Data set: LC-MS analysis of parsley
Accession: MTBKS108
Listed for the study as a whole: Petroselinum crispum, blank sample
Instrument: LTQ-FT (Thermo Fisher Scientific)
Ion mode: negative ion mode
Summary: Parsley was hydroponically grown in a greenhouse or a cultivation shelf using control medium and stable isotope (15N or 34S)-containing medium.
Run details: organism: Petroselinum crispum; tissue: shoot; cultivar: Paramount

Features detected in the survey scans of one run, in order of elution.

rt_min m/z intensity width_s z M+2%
20.14 962.2546 1.7e4 20 - -
20.14 520.7169 1.5e4 9 - -
20.14 675.7606 1.5e4 10 - -
20.18 487.1297 7.0e4 21 - -
20.18 628.9903 4.1e4 12 - -
20.18 447.9564 2.4e4 8 - -
20.18 433.0025 2.2e4 12 - -
20.18 545.1344 2.1e4 17 - -
20.22 853.2084 6.3e4 17 - -
20.22 613.0278 6.1e4 12 - -
20.22 533.1352 5.8e4 17 1 -
20.22 627.9841 5.5e4 12 - -
20.22 435.9574 4.7e4 12 1 -
20.22 405.0293 2.5e4 10 - -
20.22 407.0039 1.5e4 17 - -
20.28 295.1031 8.9e4 17 1 -
20.34 635.2405 1.4e4 19 - -
20.59 475.1315 2.6e4 36 - -
20.66 661.1822 1.1e5 87 - -
20.66 685.1820 1.1e4 48 - -
20.71 469.1555 5.9e4 21 1 -
20.71 427.1084 1.5e4 17 - -
20.85 649.0995 2.1e4 18 - -
20.85 517.2117 1.2e4 59 - -
20.93 544.2236 5.8e4 22 - -
20.93 500.1965 1.6e4 18 - -
20.93 204.0875 1.2e4 24 - -
21.01 517.1421 2.5e4 22 - -
21.01 645.1862 9.8e3 39 - -
21.08 807.2129 2.4e4 17 - -
21.08 352.0092 1.7e4 46 - -
21.08 376.1081 1.1e4 69 - -
21.15 387.1163 1.4e5 116 - -
21.15 591.2140 7.2e4 20 1 -
21.15 514.1782 5.0e4 33 - -
21.15 561.2022 3.6e4 39 - -
21.15 649.2566 1.2e4 30 - -
21.15 528.1931 1.2e4 37 - -
21.15 309.1183 1.1e4 25 - -
21.18 243.0639 5.4e4 23 - -
21.18 647.2375 4.5e4 15 - -
21.18 270.0829 4.3e4 25 - -
21.18 662.1841 3.4e4 76 - -
21.18 501.1462 2.5e4 19 - -
21.18 285.0825 2.3e4 15 - -
21.18 245.0605 1.7e4 15 - -
21.18 560.3255 1.4e4 76 - -
21.22 267.0722 3.1e4 19 - -
21.22 517.7207 2.7e4 44 - -
21.22 251.0772 2.6e4 19 - -
21.22 577.1983 2.3e4 18 - -
21.22 562.9557 2.3e4 41 - -
21.22 614.7443 2.3e4 41 - -
21.22 433.0981 2.3e4 45 - -
21.22 429.1612 2.1e4 95 - -
21.22 959.6919 1.9e4 39 - -
21.22 237.0611 1.9e4 19 - -
21.22 547.1857 1.9e4 29 - -
21.22 221.0665 1.8e4 15 - -
21.22 519.2123 1.4e4 53 - -
21.27 352.1610 1.2e5 19 - -
21.27 313.1136 1.1e5 18 - -
21.27 531.1919 4.4e4 54 - -
21.27 595.1868 2.8e4 32 - -
21.27 399.1504 2.4e4 22 - -
21.27 297.1187 2.0e4 41 - -
21.27 563.8380 1.7e4 41 - -
21.27 677.0252 1.7e4 22 - -
21.27 253.1149 1.2e4 37 - -
21.27 337.0531 1.1e4 46 - -
21.33 484.2025 7.3e4 24 1 -
21.33 544.1330 2.8e4 22 - -
21.33 207.0873 1.8e4 40 - -
21.33 385.0899 1.3e4 54 - -
21.33 416.1485 1.2e4 73 - -
21.39 341.1082 2.1e4 107 - -
21.39 453.1230 1.2e4 89 - -
21.44 402.1249 1.3e5 43 1 -
21.44 375.1060 7.2e4 77 - -
21.44 727.2274 7.2e4 68 1 -
21.44 377.1023 2.3e4 59 - -
21.44 388.1198 2.0e4 113 - -
21.44 421.1347 1.2e4 14 - -
21.49 471.1715 1.1e5 27 1 -
21.49 424.1457 1.7e4 78 - -
21.55 469.0957 9.3e4 96 1 10
21.55 725.2704 6.5e4 84 1 -
21.55 429.1243 4.4e4 115 - -
21.55 437.1028 2.6e4 107 - -
21.55 427.1457 2.2e4 89 - -
21.55 809.2324 1.7e4 51 - -
21.55 443.1405 1.5e4 64 - -
21.62 485.0584 1.5e4 51 - -
21.62 445.1559 1.4e4 38 - -
21.68 500.1971 1.7e4 33 - -
21.68 732.1765 1.1e4 44 - -
21.72 515.1597 1.3e4 34 - -
21.72 750.2104 1.1e4 54 - -
21.77 475.1332 2.3e4 41 - -
21.77 511.1037 1.0e4 30 - -
21.83 519.1384 5.2e4 47 - -
21.99 361.1132 2.5e4 24 - -
22.12 489.1501 1.7e4 23 - -
22.22 147.0297 1.4e4 51 - -
22.39 526.1769 8.9e4 56 1 -
22.52 647.1647 2.2e4 17 - -
22.67 541.1158 1.4e4 45 - -
22.76 510.0666 1.0e4 30 - -
22.81 459.1395 3.7e4 44 - -
23.02 503.1614 2.6e4 19 - -
23.08 471.1707 2.3e4 32 1 -
23.08 501.1797 2.1e4 51 - -
23.08 289.0675 1.2e4 13 - -
23.14 369.1397 5.6e4 21 - -
23.19 383.1548 9.8e3 13 - -
23.24 514.1794 1.4e4 16 - -
23.29 605.2307 2.3e4 18 - -
23.35 517.2108 2.6e4 18 - -
23.35 265.0927 1.7e4 18 - -
23.35 311.0978 1.4e4 18 - -
23.42 295.1032 3.6e4 23 - -
23.49 325.1140 2.3e4 27 - -
23.68 549.1486 4.0e4 16 - -
23.68 432.1350 3.3e4 20 - -
23.68 755.2805 3.2e4 14 - -
23.68 405.1183 2.8e4 12 - -
23.68 499.1064 2.2e4 16 - -
23.68 467.1117 1.3e4 16 - -
23.68 147.0298 1.3e4 25 - -
23.68 561.2018 1.1e4 21 - -
23.68 454.1572 1.1e4 12 - -
23.68 962.2576 9.9e3 21 - -
23.68 407.1136 9.7e3 16 - -
23.73 459.1366 3.3e4 27 - -
23.73 571.1269 1.7e4 20 - -
23.79 473.1805 4.7e4 19 - -
23.79 475.1637 1.1e4 19 - -
23.88 664.1164 3.1e4 19 - -
23.88 556.1879 2.7e4 19 - -
23.88 283.1033 1.8e4 19 - -
23.88 461.1321 1.4e4 16 - -
23.88 321.0824 1.2e4 16 - -
23.94 526.1778 1.2e4 22 - -
24.00 485.1505 5.1e4 42 - -
24.11 455.1399 6.6e4 28 1 -
24.11 231.0145 1.3e4 19 - -
24.17 505.1191 1.1e4 25 - -
24.17 341.1458 1.1e4 52 - -
24.17 486.1542 1.0e4 35 - -
24.32 445.1553 1.4e4 30 - -
24.41 685.1816 1.1e5 35 1 8
24.41 389.1081 2.9e4 34 1 -
24.41 547.1874 2.1e4 22 - -
24.41 435.1141 1.2e4 31 - -
24.49 645.1868 4.0e4 35 1 -
24.55 265.0930 1.8e4 34 - -
24.61 451.1454 1.1e4 16 - -
24.61 161.0453 1.1e4 46 - -
24.61 577.1968 1.1e4 20 - -
24.61 383.1555 1.0e4 16 - -
24.68 295.1031 4.1e4 37 - -
24.68 541.2123 1.2e4 30 - -
24.75 647.2015 1.4e5 15 - -
24.75 297.1188 1.3e5 19 1 -
24.75 369.1406 3.7e4 15 - -
24.75 477.1250 1.1e4 16 - -
24.82 755.2780 6.7e4 16 - -
24.82 479.0904 4.2e4 32 - -
24.82 610.5716 1.7e4 29 - -
24.86 669.2228 8.6e4 20 - -
24.86 457.1544 8.0e4 20 1 -
24.86 605.2302 6.6e4 21 - -
24.86 679.2659 5.6e4 16 - -
24.86 517.7190 3.5e4 20 - -
24.86 531.1914 3.2e4 25 - -
24.86 563.8373 2.1e4 28 - -
24.86 481.1381 2.0e4 33 - -
24.91 375.1061 1.3e5 20 - -
24.91 487.1691 1.0e5 16 1 -
24.91 469.0960 8.3e4 24 - -
24.91 207.0875 7.0e4 16 - -
24.91 732.1751 7.0e4 12 - -
24.91 429.1250 6.4e4 20 - -
24.91 729.2441 6.0e4 21 - -
24.91 427.1452 5.7e4 20 - -
24.91 424.1458 4.8e4 20 - -
24.91 545.2062 4.0e4 57 - -
24.91 519.2143 3.8e4 29 - -
24.91 612.6502 3.8e4 20 - -
24.91 964.8416 3.6e4 20 - -
24.91 377.1030 3.6e4 20 - -
24.91 562.9554 3.5e4 29 - -
24.91 809.2304 3.5e4 12 - -
24.91 562.0768 3.4e4 13 - -
24.91 437.1045 3.2e4 13 - -
24.91 516.9773 3.1e4 29 - -
24.91 715.2496 2.7e4 16 - -
24.91 1124.1325 2.6e4 24 - -
24.91 443.1423 2.5e4 16 - -
24.96 649.2561 3.6e4 25 - -
24.96 539.1001 3.3e4 20 - -
24.96 817.2603 3.1e4 20 - -
24.96 570.1487 2.9e4 16 - -
24.96 563.1629 2.8e4 16 - -
24.96 453.1231 2.3e4 16 - -
24.96 475.1629 2.0e4 15 - -
24.96 385.2033 1.9e4 16 - -
24.96 959.6921 1.8e4 33 - -
24.96 485.0619 1.6e4 24 - -
24.96 560.3281 1.5e4 29 - -
25.08 421.1345 6.8e4 20 - -
25.16 267.0727 2.2e4 16 - -
25.16 671.2362 1.8e4 17 - -
25.30 591.2133 1.0e5 40 1 -
25.30 547.1876 5.5e4 29 1 -
25.30 737.2702 5.0e4 25 1 -
25.30 179.0560 1.1e4 46 - -
25.37 693.2438 1.6e5 31 1 8
25.37 393.1761 3.9e4 21 - -
25.37 707.2623 1.4e4 20 - -
25.37 481.0963 1.4e4 19 - -
25.44 795.2778 6.3e4 27 1 24
25.44 531.1559 3.9e4 31 - -
25.44 647.2395 2.4e4 27 - -
25.44 381.1286 1.9e4 12 - -
25.44 761.3056 1.6e4 31 - -
25.44 739.2443 1.3e4 23 - -
25.44 425.1656 1.0e4 23 - -
25.44 731.2024 9.7e3 27 - -
25.50 559.1873 2.2e4 16 - -
25.50 663.2405 1.1e4 15 - -
25.50 430.1352 9.7e3 27 - -
25.57 329.0871 1.4e4 19 - -
25.57 379.0646 1.3e4 67 - -
25.62 517.1761 1.3e4 23 - -
25.62 589.1966 1.1e4 15 - -
25.68 559.2220 1.8e4 31 - -
25.68 637.2139 1.2e4 38 - -
25.68 391.1604 1.1e4 26 - -
25.75 297.1187 1.4e5 18 1 -
25.75 405.1395 3.3e4 18 - -
25.75 341.0930 1.7e4 30 - -
25.75 507.1706 1.5e4 31 - -
25.82 553.1758 3.6e4 27 1 -
25.82 393.1763 3.5e4 15 - -
25.87 309.1192 1.0e5 30 1 -
25.87 389.1080 3.6e4 15 - -
25.87 283.0677 1.8e4 19 - -
25.94 479.0904 4.1e4 15 - -
25.94 515.1621 2.8e4 12 - -
25.94 473.1534 2.8e4 23 - -
25.94 430.1634 1.1e4 27 - -
26.00 339.1293 7.1e4 19 1 -
26.00 635.2399 7.0e4 23 - -
26.00 457.1554 6.5e4 15 - -
26.00 402.1247 1.5e4 23 - -
26.07 451.1448 3.7e4 16 - -
26.07 351.1296 2.1e4 20 - -
26.07 707.2633 1.4e4 16 - -
26.07 629.1731 1.2e4 36 - -
26.13 591.2130 1.5e5 16 1 -
26.13 671.2405 3.7e4 16 - -
26.13 329.0877 2.9e4 21 - -
26.13 419.1182 1.7e4 16 - -
26.13 605.2262 1.3e4 25 - -
26.13 341.1453 1.2e4 20 - -
26.13 574.2333 1.1e4 25 - -
26.13 358.0996 1.1e4 40 - -
26.20 421.1345 1.1e5 21 1 -
26.20 693.2433 7.0e4 20 1 -
26.20 619.2454 3.4e4 13 - -
26.20 531.1563 2.8e4 29 - -
26.20 324.1296 2.3e4 29 - -
26.20 350.1451 1.8e4 29 - -
26.20 368.0982 1.3e4 29 - -
26.20 375.1285 1.1e4 17 - -
26.28 477.1251 3.6e4 17 - -
26.28 547.1890 3.2e4 17 - -
26.28 497.1861 1.9e4 26 - -
26.35 441.1609 8.6e4 30 - -
26.35 517.2117 7.9e4 29 1 -
26.35 659.2756 5.8e4 29 1 -
26.35 391.1600 2.6e4 29 - -
26.35 679.2658 1.8e4 18 - -
26.35 345.0929 1.3e4 25 - -
26.41 559.2241 1.8e4 17 - -
26.49 344.0982 1.6e4 29 - -
26.56 309.1188 1.6e5 24 1 -
26.56 422.0859 1.1e4 24 - -
26.63 237.0436 1.2e5 21 - -
26.63 283.0680 4.2e4 16 - -
26.63 366.0252 3.4e4 30 - -
26.63 750.2092 1.3e4 42 - -
26.63 612.6518 1.3e4 49 - -
26.63 351.0697 1.1e4 51 - -
26.69 562.1183 1.1e5 17 1 -
26.69 257.0795 8.2e4 21 - -
26.69 284.0982 5.2e4 21 - -
26.69 478.0587 4.3e4 21 - -
26.69 387.1142 3.1e4 125 - -
26.69 259.0767 2.4e4 21 - -
26.69 627.1585 2.1e4 25 - -
26.69 843.1050 1.9e4 50 - -
26.69 585.1462 1.6e4 17 - -
26.69 614.1531 1.3e4 71 - -
26.69 516.9774 1.2e4 57 - -
26.69 967.4248 1.2e4 70 - -
26.69 748.6524 1.0e4 33 - -
26.76 311.1344 1.5e5 29 1 -
26.76 348.0753 7.2e4 21 - -
26.76 324.1296 6.1e4 17 - -
26.76 367.0701 4.4e4 29 - -
26.76 394.0807 4.3e4 21 - -
26.76 541.2135 3.8e4 29 1 -
26.76 323.0978 1.6e4 21 - -
26.76 449.1299 1.5e4 25 - -
26.76 467.1182 1.4e4 22 - -
26.84 553.1764 5.9e4 18 - -
26.84 279.1084 4.4e4 21 - -
26.84 429.1050 2.3e4 14 - -
26.84 425.1665 1.8e4 42 - -
26.84 347.0978 1.6e4 25 - -
26.84 350.1454 1.6e4 22 - -
26.84 250.0390 1.5e4 17 - -
26.92 497.1861 1.5e4 26 - -
26.92 509.1515 1.3e4 22 - -
26.92 381.1398 1.1e4 64 - -
26.98 441.1609 1.2e5 27 1 -
26.98 421.1345 8.2e4 27 1 -
26.98 535.1661 4.3e4 27 1 -
26.98 395.1550 2.4e4 27 - -
26.98 529.1776 1.3e4 22 - -
27.05 327.1292 1.5e5 17 - -
27.05 461.1294 8.4e4 22 1 -
27.05 602.1240 6.3e4 17 - -
27.05 407.1550 6.0e4 25 1 -
27.05 391.1603 2.9e4 17 - -
27.05 517.1781 2.6e4 56 - -
27.05 361.1134 2.4e4 17 - -
27.12 344.0984 1.7e4 21 - -
27.21 641.1462 4.4e4 16 - -
27.21 237.0437 3.4e4 20 - -
27.21 348.0748 2.5e4 16 - -
27.21 523.1632 1.8e4 24 - -
27.21 394.0803 1.3e4 20 - -
27.26 911.2870 1.5e5 21 1 13
27.26 493.1556 1.4e5 24 1 -
27.26 447.1503 8.1e4 21 1 -
27.26 457.1560 7.1e4 42 1 -
27.26 903.2977 6.4e4 13 - -
27.26 589.1580 4.0e4 22 1 -
27.26 539.1014 1.9e4 21 - -
27.26 565.1765 1.6e4 18 - -
27.26 535.0802 1.4e4 18 - -
27.26 557.2096 1.4e4 38 - -
27.26 721.2744 1.2e4 13 - -
27.26 609.1560 1.2e4 13 - -
27.26 337.1143 1.2e4 24 - -
27.26 797.2564 9.8e3 21 - -
27.32 411.1506 1.6e5 24 1 -
27.32 741.2458 5.3e4 16 1 -
27.32 625.1520 4.2e4 33 - -
27.32 819.3135 2.1e4 25 - -
27.32 559.2245 1.9e4 16 - -
27.32 635.2025 1.7e4 12 - -
27.36 249.0978 7.8e4 18 - -
27.36 657.2608 3.8e4 18 - -
27.36 293.0875 2.8e4 18 - -
27.36 295.1032 2.3e4 26 - -
27.36 427.1092 2.0e4 18 - -
27.36 627.1584 1.7e4 12 - -
27.36 481.1907 1.5e4 15 - -
27.36 513.1769 1.0e4 51 - -
27.42 677.2490 1.0e5 18 1 -
27.42 839.3026 5.5e4 26 1 -
27.42 325.1139 4.0e4 33 - -
27.42 545.2063 1.4e4 21 - -
27.42 707.2562 1.2e4 12 - -
27.42 163.0247 1.1e4 18 - -
27.47 383.1556 6.0e4 25 1 -
27.47 602.1234 5.4e4 12 1 -
27.47 501.1809 3.6e4 25 - -
27.47 339.1296 3.4e4 30 - -
27.47 364.1249 1.5e4 18 - -
27.47 323.1342 1.4e4 39 - -
27.51 297.1189 1.2e5 38 1 -
27.51 369.1396 4.4e4 30 - -
27.51 586.1302 3.2e4 27 - -
27.51 655.2459 1.9e4 19 - -
27.51 601.1412 1.8e4 12 - -
27.51 479.1759 1.1e4 19 - -
27.56 407.1551 8.3e4 15 - -
27.56 539.1965 5.1e4 19 1 -
27.56 367.0693 2.2e4 15 - -
27.62 469.1196 1.3e5 22 1 -
27.62 421.1342 8.5e4 16 - -
27.62 347.0982 5.0e4 33 - -
27.62 441.1607 4.6e4 19 - -
27.62 535.1641 2.2e4 12 - -
27.62 507.1699 1.4e4 15 - -
